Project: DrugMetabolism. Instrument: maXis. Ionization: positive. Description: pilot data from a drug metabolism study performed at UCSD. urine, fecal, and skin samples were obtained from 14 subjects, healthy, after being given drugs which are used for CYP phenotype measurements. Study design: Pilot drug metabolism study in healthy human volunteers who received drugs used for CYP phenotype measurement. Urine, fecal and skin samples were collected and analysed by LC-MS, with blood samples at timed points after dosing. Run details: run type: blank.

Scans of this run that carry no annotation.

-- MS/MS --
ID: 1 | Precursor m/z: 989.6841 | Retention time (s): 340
989.6854=100;
337.1060=5;
987.7083=4;
987.1935=4;
117.0893=2;
157.1171=2;
99.0745=2;
985.6113=2;
186.1264=2;
413.0319=2;
448.2693=2;
503.3210=2;
968.4776=2;
679.4305=2;
911.6208=2;
939.6655=2;
369.2688=1;
796.5536=1;
360.8263=1;
560.8879=1;
927.9329=1;
933.7614=1;
621.4049=1;
737.5194=1;
866.4256=1;
871.9401=1;
140.0696=1;
331.2303=1

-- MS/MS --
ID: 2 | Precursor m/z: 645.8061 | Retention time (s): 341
337.1051=100;
117.0867=75;
175.1322=69;
108.0818=67;
137.1039=32;
233.1766=27;
166.1242=25;
99.0766=23;
115.0707=21;
291.2188=21;
157.1191=20;
101.0920=13;
87.0395=12;
643.5823=12;
79.0606=11;
541.4011=9;
159.1361=8;
262.1947=8;
173.1150=7;
176.1308=7;
217.1805=7;
483.3508=6;
204.1566=5;
349.2423=5;
135.0984=5;
234.1783=5;
195.1444=5;
367.2719=5

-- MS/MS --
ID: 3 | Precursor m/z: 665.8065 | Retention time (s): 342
663.4636=100;
447.2802=69;
337.1033=67;
117.0862=59;
247.8274=51;
363.9156=51;
175.1323=50;
99.0788=47;
302.2152=46;
193.7761=45;
353.2300=45;
663.5574=44;
232.1132=38;
505.3333=38;
233.1161=37;
643.2542=37;
613.4513=35;
662.6022=33;
158.1204=31;
176.1299=30;
512.3314=30;
215.1413=29;
243.1490=29;
607.4064=29;
157.1034=28;
183.0427=28;
263.2133=28;
643.6016=28

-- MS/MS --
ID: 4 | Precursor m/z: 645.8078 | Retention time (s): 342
337.1048=100;
117.0880=35;
175.1320=31;
233.1742=22;
137.1054=21;
108.0810=17;
115.0729=16;
291.2162=15;
87.0381=13;
483.3526=11;
99.0762=10;
157.1160=9;
195.1546=6;
425.3148=6;
643.5931=6;
231.1559=6;
101.0910=5;
176.1355=5;
292.2105=5;
349.2586=5;
166.1245=5;
426.3137=5;
224.1692=5;
247.8311=5;
118.0895=4;
309.2266=4;
159.1355=4;
204.1503=4

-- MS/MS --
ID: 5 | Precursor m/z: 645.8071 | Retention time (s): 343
117.0878=100;
337.1064=89;
175.1308=78;
108.0816=49;
87.0393=36;
166.1267=33;
233.1728=32;
291.2179=27;
99.0758=26;
157.1196=26;
115.0723=26;
137.1045=19;
176.1326=13;
643.5889=10;
425.3075=10;
204.1521=8;
235.1811=7;
483.3360=7;
118.0906=7;
173.1156=6;
599.4322=6;
309.2315=6;
231.1592=5;
101.0911=5;
349.2621=5;
391.3126=5;
367.2751=5;
83.0806=5

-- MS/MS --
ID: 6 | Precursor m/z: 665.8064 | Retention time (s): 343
175.1317=100;
337.0999=63;
108.0812=61;
438.7943=54;
137.1053=50;
267.1753=48;
117.0910=46;
365.1408=46;
99.0785=43;
621.4158=42;
554.3732=40;
409.2661=39;
389.2551=38;
458.8033=36;
166.1226=35;
438.2949=34;
663.4548=34;
447.2886=33;
224.1293=32;
467.8145=32;
262.2069=31;
619.6187=31;
311.8685=28;
626.9629=28;
102.0953=27;
327.0719=27;
473.2641=27;
213.7791=26

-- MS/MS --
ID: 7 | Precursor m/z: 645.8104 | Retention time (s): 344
337.1048=100;
117.0882=53;
175.1317=46;
108.0815=42;
233.1754=27;
115.0727=16;
101.0914=15;
87.0399=15;
137.1053=14;
118.0876=13;
99.0772=12;
166.1262=11;
157.1184=11;
204.1518=10;
407.3056=9;
643.5795=8;
291.2201=8;
176.1332=7;
195.1450=7;
133.0844=6;
425.3210=6;
253.1890=6;
116.0752=5;
146.1120=5;
173.1174=4;
289.1972=4;
211.0389=4;
367.2662=4

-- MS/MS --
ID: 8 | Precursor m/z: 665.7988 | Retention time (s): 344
117.0863=100;
157.0981=53;
175.1306=50;
305.8757=48;
248.1626=46;
663.4641=46;
267.1815=44;
409.2724=41;
233.1750=36;
273.1805=36;
621.4214=32;
261.1427=30;
311.2959=28;
437.7914=28;
663.3914=26;
337.0991=25;
496.3371=25;
206.1384=23;
359.0338=23;
191.0046=23;
193.7738=23;
365.1317=23;
246.9322=22;
267.8465=22;
356.9143=22;
639.4002=22;
233.1066=21;
224.1691=21

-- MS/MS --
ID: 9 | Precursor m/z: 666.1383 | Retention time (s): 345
337.1025=100;
643.5815=54;
351.2204=51;
291.2116=45;
233.1699=44;
175.1295=42;
261.1349=37;
166.1232=36;
438.7885=34;
663.4786=34;
622.5394=31;
101.0926=27;
444.2346=25;
345.2298=25;
496.3319=25;
186.1274=24;
325.7607=24;
610.3692=24;
547.7896=23;
232.1150=22;
596.2898=22;
662.1160=22;
664.5669=22;
108.0844=22;
247.8193=22;
267.1763=22;
310.2509=22;
363.9129=22

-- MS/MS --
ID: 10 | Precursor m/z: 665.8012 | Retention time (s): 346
337.1071=100;
267.1782=84;
175.1311=80;
244.1696=64;
117.0890=57;
186.1172=45;
632.6802=43;
108.0762=41;
634.1073=41;
438.4622=40;
467.8090=38;
365.1407=37;
409.2667=37;
155.0751=36;
468.3267=36;
607.3987=36;
643.6046=36;
657.0482=34;
320.1743=33;
228.8183=32;
660.4684=31;
664.2122=31;
389.2532=31;
554.3789=31;
99.0809=30;
157.1269=30;
338.0980=30;
342.9147=30

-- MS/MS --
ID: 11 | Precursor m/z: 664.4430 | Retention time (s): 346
337.1079=100;
117.0882=85;
267.1776=83;
438.2871=66;
467.3159=62;
447.2930=61;
175.1296=58;
410.2748=51;
468.3027=49;
108.0832=46;
467.8171=44;
305.8667=44;
287.1934=43;
438.7834=40;
505.3280=38;
554.3699=36;
228.8193=36;
342.2219=35;
380.7550=35;
409.2626=35;
99.0750=32;
371.7359=32;
564.3796=32;
81.0245=31;
458.3235=31;
302.2063=30;
273.1848=29;
306.8713=29

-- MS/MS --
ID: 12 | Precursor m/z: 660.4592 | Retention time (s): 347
409.2662=100;
438.2884=70;
267.1742=59;
273.1855=58;
447.2932=52;
525.3487=51;
389.2520=48;
505.3417=47;
467.8112=44;
117.0877=43;
247.8287=41;
244.1660=40;
248.1638=38;
657.7709=37;
108.0810=34;
496.3231=32;
186.1230=31;
371.2400=30;
438.7917=30;
496.8353=30;
621.4092=30;
467.3139=30;
101.0905=29;
311.2142=29;
175.1270=28;
228.8159=27;
99.0769=26;
506.3405=26

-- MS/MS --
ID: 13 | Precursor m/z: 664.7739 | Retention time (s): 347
337.1053=100;
286.8599=68;
157.1208=54;
99.0750=53;
322.1931=51;
467.8004=48;
563.3837=48;
273.1760=44;
338.1101=44;
380.7439=44;
291.2090=41;
429.0795=40;
622.4147=40;
233.1733=39;
166.1344=37;
438.2855=36;
213.1259=35;
555.3629=35;
583.4008=35;
206.1409=35;
247.8268=35;
380.2483=34;
211.0865=33;
621.4070=33;
415.7409=32;
438.7877=32;
306.2274=31;
331.1905=31

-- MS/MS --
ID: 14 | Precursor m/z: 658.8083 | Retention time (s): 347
186.1229=100;
247.8286=67;
409.2635=62;
467.3079=60;
496.3279=51;
389.2540=50;
438.2841=50;
267.1781=50;
248.1633=49;
305.8741=46;
302.2088=45;
117.0870=43;
286.8615=40;
244.1660=39;
447.2920=36;
175.1348=35;
505.3382=34;
273.1831=31;
563.3777=30;
380.2424=30;
351.2198=30;
228.8186=29;
438.7921=27;
621.4204=27;
466.3022=27;
215.1429=26;
380.7470=26;
233.1755=25

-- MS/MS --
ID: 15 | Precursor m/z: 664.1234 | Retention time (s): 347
117.0867=100;
247.8283=95;
438.2887=95;
389.2536=66;
467.3109=66;
380.2473=65;
621.4158=64;
467.8007=62;
496.8188=61;
215.1429=57;
525.3395=55;
554.3667=55;
248.1673=48;
380.7522=48;
244.1612=46;
583.8965=46;
267.1783=46;
439.2849=46;
506.3409=46;
351.2249=43;
497.3390=42;
157.1189=42;
390.2554=42;
287.1995=41;
447.3102=40;
115.0687=39;
409.2639=39;
575.3934=38

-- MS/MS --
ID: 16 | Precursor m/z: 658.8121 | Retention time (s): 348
438.2866=100;
186.1249=66;
409.2680=56;
247.8297=48;
525.3461=44;
273.1868=43;
467.3107=43;
380.2469=42;
81.0265=41;
389.2517=40;
409.7728=39;
248.1654=38;
438.7893=36;
496.3261=36;
371.2403=35;
621.4219=34;
496.8329=34;
228.8175=33;
215.1473=32;
525.8539=31;
447.2976=31;
233.1740=30;
306.2088=29;
229.1507=28;
467.8113=28;
505.3339=27;
302.2078=24;
117.0860=24

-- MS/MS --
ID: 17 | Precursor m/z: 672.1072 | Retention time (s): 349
668.4564=100;
668.7884=60;
668.1245=42;
669.1334=25;
117.0869=25;
337.1099=17;
672.1083=17;
108.0819=17;
273.1973=16;
447.2956=15;
99.0733=14;
233.1757=14;
621.4099=13;
505.3381=12;
186.1195=11;
175.1323=10;
668.5560=10;
335.8019=10;
349.2578=10;
361.0251=10;
667.8152=10;
408.2328=9;
279.2013=9;
669.4638=9;
157.0964=9;
291.2234=9;
563.3801=9;
668.8429=9

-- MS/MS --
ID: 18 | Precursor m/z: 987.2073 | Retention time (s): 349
987.2011=100;
679.4553=24;
737.5003=22;
337.0997=21;
622.4282=21;
564.3804=19;
545.3978=18;
186.1200=18;
475.2102=18;
934.9857=17;
982.3221=17;
233.1779=16;
330.3304=16;
102.0951=16;
365.1172=16;
906.9265=16;
264.1743=15;
324.1867=15;
371.1753=15;
476.3257=15;
796.5328=15;
529.3687=14;
621.4150=14;
984.7375=14;
157.1203=13;
175.1289=13;
247.0321=13;
680.4643=13

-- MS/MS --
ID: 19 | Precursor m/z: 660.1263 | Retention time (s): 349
409.2675=100;
438.2901=90;
247.8284=88;
273.1864=58;
467.3070=55;
186.1211=51;
248.1642=47;
267.1754=45;
175.1327=44;
496.3283=42;
81.0248=40;
380.7474=37;
99.0753=36;
389.2521=35;
215.1469=35;
117.0869=33;
438.7929=33;
302.2088=32;
380.2501=32;
228.8154=30;
447.2931=29;
322.7102=27;
554.3694=26;
351.7220=26;
371.2433=25;
525.8547=25;
306.2075=24;
206.1391=24

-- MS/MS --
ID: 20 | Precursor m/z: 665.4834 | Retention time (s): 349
233.1707=100;
305.8732=70;
117.0877=64;
409.2712=62;
467.3075=62;
663.4486=57;
137.1015=52;
447.2886=42;
247.8305=39;
438.2966=38;
244.1642=37;
393.6596=37;
621.4137=36;
325.2260=35;
81.0258=34;
193.7693=34;
317.9045=34;
429.0872=34;
473.2851=34;
644.5782=33;
556.2251=30;
181.0946=29;
380.2541=29;
87.0239=29;
662.4426=28;
634.2119=27;
380.7516=27;
467.8144=26

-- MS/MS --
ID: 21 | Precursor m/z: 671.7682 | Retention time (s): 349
668.1243=100;
668.4559=52;
668.7991=25;
667.7907=22;
669.1307=6;
244.1683=5;
667.4578=4;
293.2072=4;
215.1414=4;
621.4102=4;
668.6296=4;
166.1270=3;
505.3454=3;
291.1957=3;
447.2892=3;
400.7669=2;
669.4645=2;
117.0890=2;
190.9979=2;
195.1454=2;
206.1379=2;
337.0961=2;
563.3729=2;
668.0186=2;
279.2014=2;
388.8028=2;
137.1028=2;
174.0632=2

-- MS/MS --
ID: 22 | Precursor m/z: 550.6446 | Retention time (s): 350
298.3479=100;
208.1099=43;
548.0416=38;
338.1031=33;
547.4118=33;
547.4837=32;
117.0865=28;
547.1888=27;
548.6173=27;
234.1252=24;
397.2099=23;
433.3668=23;
338.3012=22;
407.3257=22;
151.1492=21;
216.9840=21;
382.9360=21;
167.0848=20;
300.0895=20;
367.1598=20;
472.4216=20;
434.9327=19;
547.3428=19;
296.3279=18;
312.2701=18;
531.1700=18;
163.0781=17;
217.1080=17

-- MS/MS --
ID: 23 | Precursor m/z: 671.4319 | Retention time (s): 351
667.7883=100;
668.1237=75;
668.4542=33;
668.7877=13;
667.4551=9;
669.1343=3;
667.8657=3;
117.0866=3;
669.4552=2;
215.1467=2

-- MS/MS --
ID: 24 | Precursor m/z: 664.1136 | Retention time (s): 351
496.8338=100;
380.2465=90;
175.1341=83;
467.8077=80;
447.2899=76;
99.0751=71;
438.7887=67;
409.7658=66;
81.0247=63;
409.2656=62;
439.2902=62;
157.1102=60;
583.3848=60;
351.7279=56;
438.3002=56;
380.7553=54;
101.0919=52;
267.1817=49;
117.0865=45;
467.3008=44;
186.1217=44;
228.8171=44;
215.1416=42;
115.0700=38;
497.3337=37;
389.2456=35;
410.2692=35;
525.8499=35

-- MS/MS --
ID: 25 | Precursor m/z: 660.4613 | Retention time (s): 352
438.2858=100;
467.3078=81;
409.2695=79;
267.1769=65;
247.8292=62;
117.0868=60;
244.1642=55;
496.3273=51;
233.1741=49;
186.1233=48;
447.2907=45;
215.1456=42;
467.8127=41;
286.8576=40;
389.2533=36;
157.1246=35;
273.1870=35;
496.8253=35;
438.7871=34;
99.0749=33;
175.1319=33;
248.1632=32;
305.8688=32;
505.3315=30;
302.2073=29;
228.8149=29;
583.3967=28;
380.2479=27

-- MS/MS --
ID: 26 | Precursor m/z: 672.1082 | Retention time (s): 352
668.4567=100;
668.7863=44;
117.0864=30;
672.1095=27;
668.1509=23;
668.1267=21;
669.1138=16;
215.1477=15;
505.3329=14;
563.3768=13;
108.0802=11;
667.7916=10;
186.1205=9;
193.7785=9;
264.1972=8;
337.0974=8;
367.2741=8;
157.1220=8;
621.4085=8;
115.0669=7;
291.2319=7;
655.3711=6;
365.1411=6;
363.2284=6;
493.3297=6;
425.2645=6;
81.0640=5;
233.1749=5

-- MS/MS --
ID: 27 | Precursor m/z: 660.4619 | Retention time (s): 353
438.2895=100;
186.1241=88;
409.2681=80;
247.8297=75;
467.3084=66;
117.0871=65;
267.1770=62;
248.1627=59;
302.2073=58;
380.2448=51;
215.1461=49;
273.1874=44;
496.3289=43;
81.0254=42;
438.7939=41;
447.2882=40;
157.0995=39;
233.1751=38;
175.1319=37;
351.2253=36;
286.8567=35;
99.0761=34;
389.2518=31;
437.2782=31;
313.2008=30;
244.1618=30;
621.4196=29;
467.8076=29

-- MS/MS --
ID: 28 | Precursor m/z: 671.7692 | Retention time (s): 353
668.1233=100;
668.4569=53;
668.7922=29;
667.7863=19;
186.1222=8;
669.1279=7;
671.7609=5;
108.0801=5;
175.1316=5;
233.1756=4;
117.0875=4;
99.0752=3;
319.1732=3;
621.4128=3;
291.2066=3;
157.1035=2;
390.2443=2;
503.3211=2;
115.0698=2;
209.0362=2;
273.1931=2;
642.5585=2;
253.8506=2

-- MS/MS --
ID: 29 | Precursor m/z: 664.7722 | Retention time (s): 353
117.0875=100;
186.1230=60;
233.1745=58;
467.3127=54;
232.1183=49;
137.1041=49;
380.2447=48;
409.2728=44;
351.2256=43;
175.1312=42;
101.0913=41;
352.2368=40;
643.5875=39;
337.1092=39;
439.2905=35;
244.1647=34;
438.2906=34;
525.8546=34;
468.3106=33;
99.0766=32;
166.1270=30;
115.0719=30;
342.7194=29;
551.3271=29;
390.2669=28;
458.2931=27;
497.3313=26;
331.2289=25

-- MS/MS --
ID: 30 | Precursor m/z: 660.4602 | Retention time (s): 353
247.8300=100;
267.1757=100;
467.3101=91;
409.2669=90;
438.2885=86;
380.2489=84;
447.2916=82;
496.3289=81;
305.8701=72;
186.1216=70;
525.3491=69;
273.1884=68;
117.0862=62;
81.0251=58;
244.1660=57;
248.1623=55;
228.8146=53;
496.8316=50;
325.2194=49;
233.1735=48;
505.3337=47;
389.2517=46;
302.2096=45;
215.1425=45;
306.2115=45;
371.2428=44;
380.7423=44;
99.0770=44

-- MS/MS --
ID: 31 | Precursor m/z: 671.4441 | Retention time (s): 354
667.7881=100;
668.1236=74;
668.4565=37;
668.7906=15;
667.4555=10;
669.1226=3;
621.4141=2;
505.3233=2;
668.5551=2

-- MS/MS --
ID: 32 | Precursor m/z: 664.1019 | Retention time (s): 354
438.2887=100;
117.0876=73;
496.8338=69;
409.7680=67;
467.8122=64;
351.2258=61;
439.2928=60;
409.2658=60;
467.3110=58;
267.1774=55;
286.8595=55;
186.1210=54;
215.1393=51;
389.2531=51;
99.0773=51;
380.2422=50;
525.3478=50;
380.7470=48;
302.2063=47;
371.2401=45;
447.2943=43;
351.7300=42;
641.4302=41;
337.1053=36;
247.8305=35;
496.3315=35;
233.1737=35;
248.1609=33

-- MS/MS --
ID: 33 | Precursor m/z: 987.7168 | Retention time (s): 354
987.7065=100;
621.4313=46;
969.6768=33;
337.1053=29;
505.3485=26;
795.5406=24;
389.2566=23;
186.1206=22;
679.4381=21;
984.6526=21;
273.1966=20;
331.2061=19;
679.4799=18;
563.3578=16;
710.7632=15;
982.9473=15;
522.2470=15;
650.4518=15;
97.0467=13;
102.0956=13;
215.1468=13;
853.6044=13;
476.3266=13;
487.3265=13;
731.5601=13;
870.5598=13;
100.0787=12;
244.1626=12

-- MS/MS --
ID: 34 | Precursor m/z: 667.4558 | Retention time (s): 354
667.4549=100;
117.0885=5;
175.1306=3;
233.1749=3;
137.1048=3;
157.1041=3;
267.1763=3;
665.8017=2;
186.1238=2;
157.1179=2;
213.1179=2;
621.4172=2;
305.8718=2;
525.3520=2;
247.8367=2;
505.3292=2;
563.3803=2;
101.0928=2;
438.2804=1;
349.2602=1;
389.2447=1;
213.7879=1;
389.2716=1;
244.1611=1;
118.0914=1;
467.3068=1;
81.0270=1;
357.7015=1

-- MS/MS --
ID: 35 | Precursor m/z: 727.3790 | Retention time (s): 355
337.1069=100;
338.1064=36;
166.1263=17;
175.1354=16;
667.7857=16;
195.8015=12;
725.5030=9;
668.1383=6;
101.0895=6;
725.8232=6;
81.0286=5;
590.3058=5;
108.0811=5;
204.1541=5;
233.1580=5;
514.8682=5;
619.4070=5;
668.4627=5;
117.0918=4;
87.0385=4;
403.2252=4;
676.7844=4;
677.5314=4;
691.7777=4;
316.2331=4;
152.9796=4;
195.1525=4;
606.2805=4

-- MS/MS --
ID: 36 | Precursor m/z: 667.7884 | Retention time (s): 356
667.7888=100;
117.0869=7;
175.1299=7;
305.8718=4;
193.7711=3;
233.1716=2;
99.0797=2;
438.2998=2;
563.3701=2;
380.2485=2;
186.1228=2;
325.2183=2;
115.0706=2;
273.1849=2;
313.1933=2;
166.1275=2;
244.1676=2;
247.8282=2;
467.3045=2;
660.4579=2;
665.7880=2;
137.1031=2;
255.1586=1;
367.2704=1;
291.2162=1;
664.4581=1;
389.2519=1;
365.1342=1

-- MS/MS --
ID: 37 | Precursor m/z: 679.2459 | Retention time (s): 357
365.1362=100;
337.1035=37;
366.1375=23;
338.1072=10;
186.1230=3;
677.4537=3;
302.2081=3;
367.1392=2;
215.1470=2

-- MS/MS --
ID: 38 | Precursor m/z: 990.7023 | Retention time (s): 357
990.6877=100;
987.7004=9;
988.2065=5;
987.2018=5;
126.9097=4;
988.7209=3;
795.5244=2;
621.4168=2;
737.5040=2;
563.3827=2;
679.4790=2;
505.3327=2;
273.1927=2;
360.2496=2;
157.1179=2;
679.4515=2;
447.2915=2;
622.4210=2;
215.1587=2;
366.1120=1;
984.1373=1;
989.0971=1;
115.0728=1;
408.2641=1;
466.0569=1;
793.5557=1;
175.1315=1;
854.6404=1

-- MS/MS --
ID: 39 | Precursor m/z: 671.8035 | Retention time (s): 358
668.1221=100;
668.4555=71;
668.7976=35;
667.7885=16;
669.1260=8;
166.1272=6;
667.9557=4;
621.4223=4;
669.4465=4;
108.0809=4;
115.0718=4;
365.1344=3;
291.2122=3;
191.0256=3;
157.1246=3;
389.2552=3;
668.6635=3;
233.1716=3;
505.3275=3;
359.2103=3;
305.0748=3;
117.0855=2;
237.2351=2;
366.1422=2;
663.5759=2;
451.2665=2;
215.1330=2;
318.2263=2

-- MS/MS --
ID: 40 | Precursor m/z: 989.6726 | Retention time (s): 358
989.6833=100;
987.2120=6;
987.7099=4;
233.1728=2;
337.1091=2;
215.1424=2;
911.6252=1;
737.4910=1;
563.3826=1;
738.5167=1;
261.1360=1;
795.5586=1;
853.5955=1;
986.2321=1;
210.9638=1;
390.2481=1;
447.3024=1;
793.5634=1;
389.2493=1;
157.1205=1;
987.6483=1;
134.0853=1;
159.1334=1;
984.6723=1;
208.9159=1;
272.1833=1;
303.2126=1;
835.5651=1

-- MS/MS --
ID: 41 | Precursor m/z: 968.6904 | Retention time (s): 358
175.1309=100;
117.0863=74;
233.1734=65;
291.2174=54;
101.0917=38;
115.0739=31;
195.1467=29;
349.2593=27;
157.1205=27;
108.0839=26;
166.1268=22;
320.2338=22;
262.1918=22;
137.1021=20;
483.3546=18;
523.3793=13;
204.1499=13;
599.4339=12;
231.1574=12;
407.2968=11;
97.0631=10;
87.0400=10;
773.5707=9;
99.0753=9;
503.3688=8;
715.5220=8;
159.1405=8;
263.1998=8

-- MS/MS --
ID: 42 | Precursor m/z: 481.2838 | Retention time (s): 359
481.2894=100;
338.1127=21;
99.1147=9;
226.0983=8;
99.0532=8;
339.1549=8;
117.0140=7;
293.1361=7;
339.1830=7;
343.1906=7;
479.2621=7;
170.9985=6;
239.0767=6;
275.0005=6;
336.0760=6;
469.0810=6;
198.0385=6;
479.3634=6;
131.0914=6;
478.8847=5

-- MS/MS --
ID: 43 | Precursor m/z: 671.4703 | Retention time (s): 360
667.7862=100;
668.1237=98;
668.4587=43;
668.7934=18;
117.0874=8;
137.1032=6;
667.4634=6;
669.1211=5;
563.3887=4;
215.1492=4;
175.1372=4;
669.4598=3;
365.1384=3;
667.8800=3;
337.0997=3;
186.1219=3;
108.0799=3;
284.2344=2;
667.6494=2;
235.1584=2;
505.3414=2;
233.1704=2

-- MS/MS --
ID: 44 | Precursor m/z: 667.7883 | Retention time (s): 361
667.7869=100;
117.0873=12;
233.1723=6;
175.1309=5;
137.1031=4;
291.2244=3;
438.2816=3;
108.0819=3;
87.0394=3;
337.1115=3;
267.1759=3;
666.1389=3;
563.3687=2;
166.1220=2;
186.1212=2;
380.7392=2;
195.1495=2;
349.2587=2;
425.3149=2;
115.0698=2;
505.3358=2;
429.0871=2;
467.8063=2;
175.0863=1;
533.3393=1;
665.6011=1;
224.1789=1;
233.1302=1

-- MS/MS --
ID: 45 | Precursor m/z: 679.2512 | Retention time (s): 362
365.1357=100;
337.1056=51;
366.1404=32;
338.1102=12;
367.1417=5;
677.1150=4;
233.1770=3;
447.2975=3;
621.4018=2;
339.1115=2;
380.2334=2

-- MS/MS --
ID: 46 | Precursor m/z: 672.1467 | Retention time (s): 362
668.4608=100;
668.7918=77;
668.1276=59;
108.0818=34;
99.0742=30;
87.0406=26;
186.1256=24;
175.1324=19;
244.1629=17;
185.1112=16;
117.0882=16;
233.1735=15;
302.2127=14;
157.1187=14;
224.1686=14;
365.1534=14;
115.0727=13;
669.2262=12;
101.0923=12;
225.1537=12;
541.3918=12;
137.0823=12;
81.0270=11;
669.1361=11;
166.1272=11;
523.3828=10;
320.7567=10;
331.2095=10

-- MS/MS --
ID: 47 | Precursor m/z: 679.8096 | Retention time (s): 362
365.1369=100;
337.1048=47;
366.1391=24;
338.1108=8;
367.1387=3;
186.1231=3;
467.3092=3;
677.4666=2;
215.1459=2;
108.0812=2

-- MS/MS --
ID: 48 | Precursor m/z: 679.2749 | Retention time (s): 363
365.1357=100;
337.1048=55;
366.1403=25;
338.1086=9;
367.1388=4;
676.7783=4;
339.1088=2

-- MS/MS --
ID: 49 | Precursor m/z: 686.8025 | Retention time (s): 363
686.8016=100;
429.0922=28;
233.1752=22;
684.6468=17;
355.0738=14;
263.1319=13;
446.1125=12;
251.1448=12;
621.4156=12;
186.1214=11;
337.0840=11;
175.0649=10;
223.1186=10;
337.1141=10;
367.2722=10;
524.8477=10;
409.7782=10;
603.6520=10;
683.5996=10;
496.3384=10;
115.0606=9;
430.1116=9;
539.8080=9;
202.1013=9;
425.3184=9;
447.2025=9;
214.1292=9;
217.0985=8

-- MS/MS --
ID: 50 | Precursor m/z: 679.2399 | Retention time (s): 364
365.1363=100;
337.1047=43;
366.1398=26;
338.1094=13;
677.1207=4;
157.1193=3;
367.1435=3;
677.4637=2;
175.1340=2

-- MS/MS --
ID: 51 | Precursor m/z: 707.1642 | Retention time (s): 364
365.1363=100;
707.1669=34;
366.1400=23;
338.1119=5;
367.1275=5;
374.1106=5;
356.0675=5;
337.1124=5;
372.0995=4;
357.0642=4;
365.0771=4;
430.0879=3;
211.1755=3;
373.0827=3;
371.0951=3;
233.1803=3;
115.9596=3;
532.8365=2;
177.1360=2;
687.1276=2;
380.2420=2;
413.9636=2;
705.4153=2;
117.0873=2;
249.1051=2;
268.1989=2
